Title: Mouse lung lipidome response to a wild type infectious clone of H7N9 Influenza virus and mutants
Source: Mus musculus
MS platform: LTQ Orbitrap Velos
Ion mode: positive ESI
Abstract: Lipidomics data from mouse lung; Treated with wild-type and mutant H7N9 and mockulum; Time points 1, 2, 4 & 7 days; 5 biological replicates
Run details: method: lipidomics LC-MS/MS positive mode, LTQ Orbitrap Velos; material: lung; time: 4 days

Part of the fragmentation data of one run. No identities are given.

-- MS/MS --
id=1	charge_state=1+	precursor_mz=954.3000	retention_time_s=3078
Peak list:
  225.930/81
  267.027/123
  268.025/142
  269.014/118
  281.131/206
  282.027/91
  296.914/93
  341.034/285
  342.920/103
  355.101/365
  356.081/512
  357.084/374
  359.165/92
  371.084/521
  372.054/253
  429.153/554
  430.125/999
  431.237/537
  445.179/160
  446.144/169
  447.066/283
  503.434/168
  504.170/123
  505.157/149
  519.715/185
  521.098/80
  593.270/83
  612.684/365
  630.595/144
  671.445/77
  792.937/109
  866.902/117
  872.464/154
  890.690/382
  891.321/343
  936.578/131

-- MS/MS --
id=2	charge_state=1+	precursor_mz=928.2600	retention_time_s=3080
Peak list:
  282.985/42
  297.169/46
  303.164/39
  342.225/91
  357.142/139
  429.318/83
  430.298/126
  431.196/412
  432.005/198
  433.131/73
  449.175/39
  453.460/62
  494.426/37
  504.204/63
  539.553/49
  586.769/299
  604.796/138
  623.495/47
  651.657/35
  674.499/62
  689.488/37
  703.277/79
  743.779/37
  756.763/62
  766.437/49
  780.624/57
  781.859/62
  783.038/65
  804.859/52
  838.917/59
  868.791/46
  885.594/79
  892.740/317
  893.415/999
  909.805/102
  910.852/86

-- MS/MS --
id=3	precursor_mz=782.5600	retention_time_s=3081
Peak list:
  184.043/999
  184.829/30
  598.546/45
  599.646/26
  721.590/24
  722.530/315
  723.536/123

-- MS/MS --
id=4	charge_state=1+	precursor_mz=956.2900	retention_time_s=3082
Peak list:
  207.016/105
  282.777/100
  327.265/97
  342.138/239
  343.177/177
  344.165/116
  345.135/169
  355.071/399
  356.094/171
  357.048/434
  358.120/143
  359.424/111
  373.227/280
  375.440/99
  429.119/275
  430.145/634
  431.245/999
  432.208/449
  433.084/166
  445.278/418
  446.167/165
  447.254/521
  449.102/118
  503.045/203
  507.087/134
  580.196/183
  612.925/135
  613.787/149
  614.756/108
  631.740/130
  657.814/108
  685.904/132
  877.188/93
  892.195/166
  893.263/807
  937.939/214

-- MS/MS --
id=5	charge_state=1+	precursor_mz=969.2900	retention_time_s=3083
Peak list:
  293.099/170
  409.458/261
  478.376/72
  479.318/104
  505.225/108
  524.453/86
  578.966/80
  580.539/41
  630.439/247
  744.535/200
  780.621/92
  783.844/116
  792.663/60
  793.718/125
  801.556/231
  807.573/231
  909.391/269
  951.473/999
  953.023/215

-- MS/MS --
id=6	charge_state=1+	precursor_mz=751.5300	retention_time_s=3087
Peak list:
  267.276/42
  364.303/561
  365.311/999
  366.285/943
  367.276/345
  385.299/137
  386.304/360
  387.297/398
  388.292/234
  610.617/55
  731.591/22
  732.622/58
  733.624/479

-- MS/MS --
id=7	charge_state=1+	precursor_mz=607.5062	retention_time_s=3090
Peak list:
  135.101/30
  149.193/21
  157.198/24
  161.098/29
  171.090/24
  183.188/26
  197.137/21
  199.185/25
  213.208/20
  221.218/23
  223.156/21
  225.228/30
  227.213/21
  235.169/20
  239.208/25
  249.194/28
  261.281/44
  265.221/42
  266.260/30
  267.205/50
  277.243/46
  279.272/999
  280.218/22
  291.252/25
  293.321/21
  309.239/49
  495.345/68
  551.383/550
  571.715/26
  589.546/168
  590.539/57

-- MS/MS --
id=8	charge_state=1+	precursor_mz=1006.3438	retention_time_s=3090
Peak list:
  304.101/227
  335.164/200
  382.210/204
  400.275/345
  474.898/351
  479.583/261
  539.533/192
  542.430/179
  585.725/189
  591.605/168
  598.873/200
  603.697/243
  611.515/200
  643.695/272
  650.774/334
  662.686/198
  683.692/233
  688.520/300
  705.521/279
  718.539/344
  754.531/431
  757.863/203
  801.754/174
  809.936/332
  816.604/371
  833.372/189
  916.628/202
  938.788/503
  942.749/325
  944.782/241
  945.973/483
  946.816/334
  947.691/525
  986.725/238
  987.917/999
  989.055/457

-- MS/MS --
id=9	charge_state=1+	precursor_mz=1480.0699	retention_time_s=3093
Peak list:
  690.703/51
  720.586/560
  721.605/999
  722.577/609
  732.840/42
  733.778/22
  734.728/69
  735.687/130
  736.643/34
  748.090/34
  748.714/67
  758.628/553
  759.633/887
  760.623/832
  772.662/51
  773.776/129
  774.736/179
  790.664/73
  807.753/28
  843.827/28
  844.675/28
  845.925/20
  903.844/22
  904.805/56
  905.758/61
  941.828/30
  942.627/67
  943.812/72
  1172.970/64
  1421.176/82

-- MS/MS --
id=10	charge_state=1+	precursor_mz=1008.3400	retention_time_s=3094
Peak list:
  310.339/254
  367.410/208
  371.088/226
  381.252/234
  386.259/267
  523.194/202
  586.613/246
  618.742/366
  628.619/225
  645.779/358
  647.467/225
  666.391/255
  687.635/210
  690.516/217
  705.744/280
  747.607/252
  758.752/230
  776.952/238
  780.698/268
  781.623/269
  791.613/254
  795.625/327
  798.955/211
  840.891/354
  867.620/395
  891.946/367
  932.206/535
  946.789/259
  959.712/208
  962.432/499
  964.792/243
  966.716/400
  978.030/195
  990.101/999
  990.825/287
  991.740/490

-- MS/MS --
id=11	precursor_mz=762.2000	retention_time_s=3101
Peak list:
  184.029/999
  185.002/286
  186.046/206
  187.053/34
  266.972/38
  268.981/27
  355.102/194
  356.072/159
  357.104/246
  371.131/256
  372.162/148
  373.104/241
  376.319/25
  378.303/28
  429.107/35
  430.163/25
  431.102/50
  446.311/21
  447.267/40
  522.297/30
  577.570/120
  621.572/170
  719.525/144
  744.663/89

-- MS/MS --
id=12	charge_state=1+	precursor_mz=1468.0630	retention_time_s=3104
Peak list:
  97.120/32
  102.012/32
  132.005/29
  182.128/27
  184.072/999
  185.076/102
  213.026/29
  276.206/36
  295.142/29
  306.862/30
  315.823/36
  324.872/34
  340.835/34
  405.110/36
  405.333/35
  424.043/32
  705.557/35
  708.305/31
  776.283/31
  874.140/33
  912.253/32
  1189.389/37
  1244.318/49
  1297.923/115
  1468.057/33

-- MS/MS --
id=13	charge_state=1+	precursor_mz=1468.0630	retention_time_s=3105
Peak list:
  578.633/105
  664.316/53
  707.693/42
  708.446/218
  709.841/127
  720.848/999
  721.632/407
  722.708/454
  732.554/464
  733.772/549
  734.767/724
  735.675/593
  736.748/78
  746.625/706
  747.732/623
  748.726/698
  749.489/158
  758.694/84
  761.099/85
  761.711/363
  762.650/247
  764.793/68
  788.744/45
  818.674/42
  833.774/95
  860.443/59
  918.935/54
  973.778/39
  1159.881/99
  1160.961/169
  1326.989/95
  1346.065/61
  1409.464/173
  1410.077/84
  1425.154/46
  1450.435/94

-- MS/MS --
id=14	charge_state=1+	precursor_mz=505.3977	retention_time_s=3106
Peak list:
  167.026/93
  168.790/56
  184.170/46
  223.123/42
  231.184/61
  253.173/43
  265.326/53
  282.219/63
  283.132/66
  299.114/53
  309.351/68
  315.322/52
  333.304/59
  347.215/72
  365.264/68
  366.284/50
  375.440/50
  379.870/51
  382.243/46
  389.396/51
  403.115/94
  407.339/122
  417.267/68
  418.984/64
  432.467/133
  435.054/46
  442.302/226
  445.462/101
  447.388/160
  460.414/403
  461.307/134
  469.534/173
  470.431/42
  476.043/150
  487.415/999
  488.346/167

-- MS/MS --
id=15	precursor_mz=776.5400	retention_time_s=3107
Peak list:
  183.982/64
  385.281/185
  386.267/323
  387.280/221
  390.286/719
  391.258/999
  392.257/541
  496.375/51
  607.612/58
  635.653/39
  757.623/94
  758.580/362

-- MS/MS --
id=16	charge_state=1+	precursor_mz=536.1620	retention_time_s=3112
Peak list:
  147.065/39
  149.044/636
  167.055/157
  221.084/129
  223.063/106
  225.042/65
  239.094/66
  281.050/760
  299.061/999
  326.965/80
  341.017/102
  344.975/311
  355.069/29
  359.027/164
  415.035/330

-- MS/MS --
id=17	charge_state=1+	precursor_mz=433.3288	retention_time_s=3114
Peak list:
  85.117/274
  99.093/182
  127.094/611
  141.080/718
  149.030/251
  167.094/30
  208.956/30
  211.024/33
  275.114/959
  289.119/999
  289.978/25
  293.155/326
  307.176/289
  318.965/40
  320.962/362
  321.918/24
  323.018/338
  370.319/45
  388.319/58
  397.476/25
  415.489/134
  416.335/44

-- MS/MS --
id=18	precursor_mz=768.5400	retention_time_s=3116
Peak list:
  184.041/58
  585.588/80
  625.644/78
  626.662/112
  627.599/999
  628.391/43
  709.571/463

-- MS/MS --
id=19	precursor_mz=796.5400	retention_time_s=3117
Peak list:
  120.966/79
  145.997/28
  164.008/180
  184.073/999
  487.220/79
  633.522/37
  655.503/265
  656.508/33
  673.515/31
  753.481/390
  754.485/52

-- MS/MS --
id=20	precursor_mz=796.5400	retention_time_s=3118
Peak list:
  184.027/141
  412.278/54
  505.276/42
  655.567/227
  673.588/94
  737.547/52
  753.501/999
  754.249/40

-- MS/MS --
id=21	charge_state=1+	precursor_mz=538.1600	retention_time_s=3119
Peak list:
  147.065/53
  149.044/924
  150.043/108
  151.041/249
  167.055/219
  169.051/55
  221.083/129
  222.084/36
  223.064/130
  224.061/30
  225.057/71
  227.037/37
  239.094/70
  241.090/42
  281.050/627
  282.050/302
  283.047/735
  299.060/826
  300.061/389
  301.057/999
  326.963/29
  328.962/69
  341.015/51
  342.016/37
  343.013/140
  344.974/123
  345.975/87
  346.973/308
  357.065/27
  359.027/99
  360.027/57
  361.025/207
  415.034/98
  416.034/126
  417.033/803
  505.105/49

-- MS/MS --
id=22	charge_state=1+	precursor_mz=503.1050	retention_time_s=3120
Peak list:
  147.065/57
  149.044/999
  167.054/258
  221.083/164
  225.041/23
  239.093/83
  264.267/66
  281.050/459
  283.029/30
  299.060/650
  324.985/25
  326.964/109
  341.017/73
  344.975/480
  359.027/118
  399.003/25
  415.035/77

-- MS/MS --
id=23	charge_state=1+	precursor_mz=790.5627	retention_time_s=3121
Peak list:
  183.958/454
  550.347/67
  605.558/999
  606.308/41
  648.582/30
  649.561/327
  732.603/37
  746.565/27
  772.608/24

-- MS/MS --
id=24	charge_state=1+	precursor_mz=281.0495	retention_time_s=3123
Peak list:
  113.093/22
  121.092/29
  123.133/83
  139.142/30
  153.196/24
  167.137/23
  169.183/22
  175.109/113
  183.187/90
  184.026/58
  187.242/21
  195.212/80
  197.114/42
  198.214/43
  205.860/21
  207.114/60
  221.196/281
  223.777/29
  227.201/122
  235.196/143
  245.257/141
  253.196/21
  262.301/119
  263.325/999
  265.188/24
  267.225/68

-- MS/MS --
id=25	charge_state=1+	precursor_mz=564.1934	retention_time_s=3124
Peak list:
  123.094/46
  148.981/74
  151.138/59
  219.200/163
  239.293/111
  251.222/159
  253.243/42
  260.132/91
  282.200/68
  285.002/57
  297.224/57
  309.182/76
  346.197/827
  353.694/67
  374.266/85
  378.275/62
  423.157/119
  424.195/94
  445.096/98
  467.479/70
  476.288/68
  490.467/55
  501.380/143
  503.500/111
  506.407/120
  507.380/75
  508.264/57
  519.416/339
  528.571/143
  530.689/49
  534.694/64
  535.588/67
  536.521/54
  545.520/373
  546.510/999
  547.504/335

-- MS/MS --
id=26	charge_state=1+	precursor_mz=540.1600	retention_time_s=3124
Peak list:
  147.065/59
  149.044/777
  150.043/148
  151.041/559
  167.054/171
  169.051/148
  221.082/67
  223.079/118
  225.058/88
  227.038/84
  241.091/55
  281.050/206
  282.050/224
  283.047/713
  284.047/244
  285.044/306
  299.060/273
  300.061/273
  301.057/999
  302.058/349
  303.055/417
  328.960/60
  329.961/35
  330.961/63
  343.015/53
  345.010/47
  345.976/47
  346.972/312
  347.973/184
  348.970/260
  361.023/156
  362.027/65
  363.024/116
  417.033/87
  418.032/64
  419.031/261

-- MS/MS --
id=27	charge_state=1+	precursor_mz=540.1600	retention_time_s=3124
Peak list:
  281.009/31
  282.014/33
  283.016/116
  283.998/49
  284.999/61
  506.298/30
  507.151/417
  521.896/29
  523.119/999
  523.800/41

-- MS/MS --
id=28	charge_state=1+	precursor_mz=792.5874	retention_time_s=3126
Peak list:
  183.997/999
  185.025/29
  606.617/20
  607.614/116
  651.590/555

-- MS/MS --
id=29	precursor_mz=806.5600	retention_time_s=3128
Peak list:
  184.004/176
  623.560/177
  746.789/71
  747.560/999
  748.542/72

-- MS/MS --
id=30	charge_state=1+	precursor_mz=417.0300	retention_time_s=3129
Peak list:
  155.843/29
  168.104/33
  177.839/31
  328.962/243
  344.973/175
  345.976/117
  346.972/999
  401.000/83
  417.033/752

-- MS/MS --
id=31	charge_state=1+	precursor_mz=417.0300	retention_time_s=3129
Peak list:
  183.102/20
  266.262/23
  270.247/21
  288.123/30
  291.212/47
  293.204/23
  319.664/47
  327.146/165
  328.096/141
  329.084/999
  329.974/60
  346.979/23
  353.419/51
  361.295/24
  371.321/58
  372.362/51
  381.454/35
  398.380/46
  399.403/65
  401.079/31
  402.179/23

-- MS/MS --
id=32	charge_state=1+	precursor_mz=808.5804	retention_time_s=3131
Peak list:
  184.060/999
  623.681/26
  624.564/36
  748.579/200
  749.573/100

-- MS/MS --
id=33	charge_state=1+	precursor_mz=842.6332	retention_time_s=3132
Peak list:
  184.033/58
  655.655/82
  656.669/121
  657.677/999
  658.709/29
  701.732/186
  782.758/67
  783.586/149
  784.689/750
  824.014/21
  824.730/77

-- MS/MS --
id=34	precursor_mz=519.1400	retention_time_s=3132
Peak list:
  100.112/35
  140.912/30
  147.065/50
  149.044/589
  167.055/159
  221.083/128
  223.061/77
  239.094/63
  246.810/25
  281.050/739
  283.801/30
  299.060/999
  341.014/74
  344.975/292
  355.064/31
  359.027/165
  415.034/353
  433.932/28
  457.678/23
  480.997/28
  494.868/30

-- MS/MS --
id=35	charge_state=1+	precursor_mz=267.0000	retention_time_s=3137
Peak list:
  95.941/33
  109.118/84
  113.047/27
  123.091/138
  124.059/26
  135.135/67
  139.072/32
  147.144/30
  152.831/36
  155.000/122
  161.091/29
  163.043/38
  165.137/85
  169.205/265
  171.056/24
  173.105/82
  177.131/49
  178.059/33
  183.176/123
  185.151/55
  193.067/105
  197.227/120
  207.204/120
  209.169/79
  210.252/39
  211.101/317
  221.277/48
  222.200/39
  225.105/181
  231.125/252
  232.021/36
  237.230/29
  239.141/120
  248.156/114
  249.145/999
  250.274/41

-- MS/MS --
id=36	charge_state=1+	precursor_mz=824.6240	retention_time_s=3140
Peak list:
  184.010/718
  184.987/130
  198.114/24
  262.060/101
  343.146/21
  464.381/32
  544.478/27
  570.376/36
  571.499/24
  627.656/38
  639.626/262
  641.639/67
  664.573/29
  683.578/134
  684.475/29
  701.695/41
  729.520/21
  742.587/90
  743.727/57
  750.735/41
  761.367/25
  764.591/137
  765.559/458
  766.661/999
  767.755/24
  779.898/37
  781.178/41
  792.691/60
  806.629/331
  807.678/79

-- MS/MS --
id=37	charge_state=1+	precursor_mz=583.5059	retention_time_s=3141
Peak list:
  131.112/36
  135.014/39
  145.037/40
  148.996/32
  159.106/26
  171.104/31
  173.140/28
  185.132/30
  187.143/39
  189.196/43
  199.192/37
  201.083/41
  203.146/100
  239.129/27
  259.239/42
  261.255/50
  267.239/71
  269.141/181
  271.220/49
  277.272/72
  279.236/999
  285.196/173
  287.308/39
  297.257/38
  299.245/28
  305.212/27
  351.299/36
  381.316/28
  425.496/49
  491.463/205
  509.538/113
  520.502/31
  525.689/26
  527.320/26
  547.513/58
  565.531/351

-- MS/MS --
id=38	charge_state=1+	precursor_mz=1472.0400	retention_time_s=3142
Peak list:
  526.352/25
  586.843/91
  599.529/22
  680.453/27
  706.626/999
  707.423/34
  720.711/84
  735.803/26
  747.627/22
  766.601/994
  767.576/69
  780.702/244
  782.838/28
  791.603/26
  830.710/34
  851.677/29
  873.571/37
  889.775/59
  902.663/23
  949.747/44
  953.045/22
  1204.269/37
  1413.267/77

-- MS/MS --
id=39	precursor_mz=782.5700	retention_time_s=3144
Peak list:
  184.016/999
  598.556/25
  641.686/21
  722.551/182
  723.589/121
  724.589/198
  764.703/24

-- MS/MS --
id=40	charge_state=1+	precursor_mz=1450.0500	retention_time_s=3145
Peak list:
  692.663/73
  704.351/22
  716.586/898
  717.594/58
  718.661/143
  730.696/116
  731.946/36
  732.705/100
  733.655/64
  734.606/999
  746.736/22
  748.681/131
  758.606/52
  819.870/20
  899.708/66
  917.692/54
  941.726/26
  1391.209/67
